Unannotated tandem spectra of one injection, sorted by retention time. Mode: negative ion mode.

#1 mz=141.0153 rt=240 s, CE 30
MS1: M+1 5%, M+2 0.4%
96.1293|100.0;124.2835|90.4

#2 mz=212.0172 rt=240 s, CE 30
92.0489|34.8;134.0262|6.0;136.0421|24.9;140.9997|33.1;146.0958|43.4;148.1115|100.0;156.0110|23.3

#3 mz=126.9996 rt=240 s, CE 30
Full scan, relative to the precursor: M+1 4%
86.8105|83.5;90.1128|100.0;94.1444|94.8;106.9931|89.9

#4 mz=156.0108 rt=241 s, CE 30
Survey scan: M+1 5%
78.9718|2.1;79.9792|1.9;92.0489|44.1;156.0109|100.0

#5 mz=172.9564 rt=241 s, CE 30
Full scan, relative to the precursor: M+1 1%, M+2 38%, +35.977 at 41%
154.9457|100.0;172.9563|20.3

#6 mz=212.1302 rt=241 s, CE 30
92.0489|31.4;136.0422|24.4;140.9999|34.6;146.0958|50.1;148.1115|100.0;156.0109|22.9;212.1328|6.1

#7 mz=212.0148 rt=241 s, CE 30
92.0489|31.2;134.0267|5.7;136.0422|21.2;140.9998|29.6;146.0958|46.6;148.1115|100.0;156.0109|21.6

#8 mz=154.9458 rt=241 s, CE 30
72.9913|2.9;86.0816|0.7;154.9457|100.0

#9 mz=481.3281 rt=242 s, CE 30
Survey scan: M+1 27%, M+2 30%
124.3991|52.5;179.4634|44.6;391.2339|100.0

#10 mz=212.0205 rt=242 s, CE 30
92.0490|32.5;136.0421|26.6;140.9998|34.8;146.0959|51.4;148.1115|100.0;156.0110|23.0;212.0240|7.4

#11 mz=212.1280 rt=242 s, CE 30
92.0490|31.9;134.0263|5.8;136.0422|23.1;141.0000|37.1;146.0958|51.4;148.1116|100.0;156.0110|24.1

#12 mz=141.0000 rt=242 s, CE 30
79.2043|92.3;85.1863|93.0;95.1653|99.6;106.3798|100.0;119.0982|99.4

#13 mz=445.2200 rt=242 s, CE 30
74.8933|21.4;201.1842|36.6;313.2548|36.4;331.2655|100.0;340.3754|23.9;431.3332|26.2

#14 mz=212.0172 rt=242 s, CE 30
92.0489|29.1;134.0263|5.1;136.0419|23.1;140.9999|30.1;146.0959|46.2;148.1115|100.0;156.0110|24.4

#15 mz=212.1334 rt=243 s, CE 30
92.0490|34.2;134.0265|5.6;136.0421|21.6;140.9999|34.5;146.0958|50.8;148.1115|100.0;156.0109|22.1

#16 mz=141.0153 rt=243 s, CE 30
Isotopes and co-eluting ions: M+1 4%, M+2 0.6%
71.4246|86.7;124.3903|100.0;136.8847|92.1

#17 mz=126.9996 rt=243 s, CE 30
73.6642|96.0;77.0690|86.2;96.0139|100.0

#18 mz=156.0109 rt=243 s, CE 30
78.9717|3.3;79.9794|4.1;92.0489|45.1;156.0109|100.0

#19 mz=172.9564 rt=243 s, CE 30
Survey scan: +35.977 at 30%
154.9457|100.0;172.9563|19.7

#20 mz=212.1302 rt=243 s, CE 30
92.0489|30.7;134.0267|5.2;136.0420|23.6;140.9998|33.7;146.0959|45.8;148.1116|100.0;156.0110|18.6

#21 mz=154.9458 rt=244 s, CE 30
72.9914|3.8;154.9458|100.0

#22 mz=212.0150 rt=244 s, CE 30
92.0490|34.0;134.0264|5.8;136.0421|22.8;141.0000|34.8;146.0959|51.8;148.1115|100.0;156.0109|19.2

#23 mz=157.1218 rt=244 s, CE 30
75.0069|5.3;93.0525|9.9;96.9747|3.2;98.9374|12.1;113.0955|3.2;113.9246|53.8;137.8614|2.4;157.1218|100.0

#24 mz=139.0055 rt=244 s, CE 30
79.7451|4.3;80.6832|4.2;96.9585|100.0;114.4349|4.6;139.0055|25.4

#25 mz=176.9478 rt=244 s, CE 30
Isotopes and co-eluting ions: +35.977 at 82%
94.9790|9.5;156.9414|100.0;158.9383|7.0;176.9484|15.8

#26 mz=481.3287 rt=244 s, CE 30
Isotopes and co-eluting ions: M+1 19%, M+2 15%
152.8742|47.4;312.8619|45.6;325.2641|56.3;391.2358|100.0

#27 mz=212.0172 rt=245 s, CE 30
92.0489|31.7;136.0420|22.5;140.9999|30.6;146.0960|42.9;148.1115|100.0;156.0108|24.7

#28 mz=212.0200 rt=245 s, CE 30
92.0489|32.7;134.0264|6.7;136.0421|25.8;140.9999|33.6;146.0960|45.1;148.1116|100.0;156.0108|23.6

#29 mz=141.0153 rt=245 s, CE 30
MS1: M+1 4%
71.1758|77.2;71.6645|99.7;72.4398|85.7;74.8131|85.2;77.9769|80.4;84.4414|94.1;93.2023|100.0

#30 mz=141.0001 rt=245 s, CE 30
80.9421|87.2;85.8058|84.3;106.8680|100.0

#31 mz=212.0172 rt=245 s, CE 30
92.0489|32.5;134.0263|6.7;136.0420|26.3;140.9997|32.0;146.0959|44.3;148.1115|100.0;156.0110|21.9

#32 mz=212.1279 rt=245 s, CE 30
92.0489|29.9;134.0264|5.1;136.0422|20.8;140.9998|32.3;146.0959|48.7;148.1116|100.0;156.0111|19.8

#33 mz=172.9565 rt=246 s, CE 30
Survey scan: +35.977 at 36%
154.9458|100.0;172.9564|20.3

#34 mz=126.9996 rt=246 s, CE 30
115.8265|77.7;118.3421|100.0

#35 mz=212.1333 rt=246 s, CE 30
92.0490|32.8;136.0421|24.0;140.9999|33.0;146.0959|48.6;148.1115|100.0;156.0109|23.1

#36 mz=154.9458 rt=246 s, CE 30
72.9915|1.7;74.9397|0.7;97.0091|0.9;154.9457|100.0

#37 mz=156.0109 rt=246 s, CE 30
78.9719|1.7;79.9796|1.8;92.0489|43.6;156.0108|100.0

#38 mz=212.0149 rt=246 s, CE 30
92.0489|26.5;136.0422|21.4;140.9998|31.5;146.0959|42.9;148.1116|100.0;156.0108|20.9;212.0118|7.3

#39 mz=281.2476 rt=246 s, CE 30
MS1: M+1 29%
107.9442|1.2;116.9704|1.7;134.8979|1.1;281.2473|100.0

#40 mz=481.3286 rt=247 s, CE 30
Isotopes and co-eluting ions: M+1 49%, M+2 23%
76.0706|44.8;100.0093|42.7;177.8721|43.3;181.0706|44.4;203.7749|44.1;391.2325|100.0;464.1338|45.5

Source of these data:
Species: Homo sapiens
Acquired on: Thermo Q Exactive Plus Orbitrap
Study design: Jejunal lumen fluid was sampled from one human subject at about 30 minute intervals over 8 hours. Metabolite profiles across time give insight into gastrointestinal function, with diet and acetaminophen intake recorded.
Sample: method: CSH, negative mode; material: jejunum lumen supernatant; time: time point 19; factor: Time point 19
Title: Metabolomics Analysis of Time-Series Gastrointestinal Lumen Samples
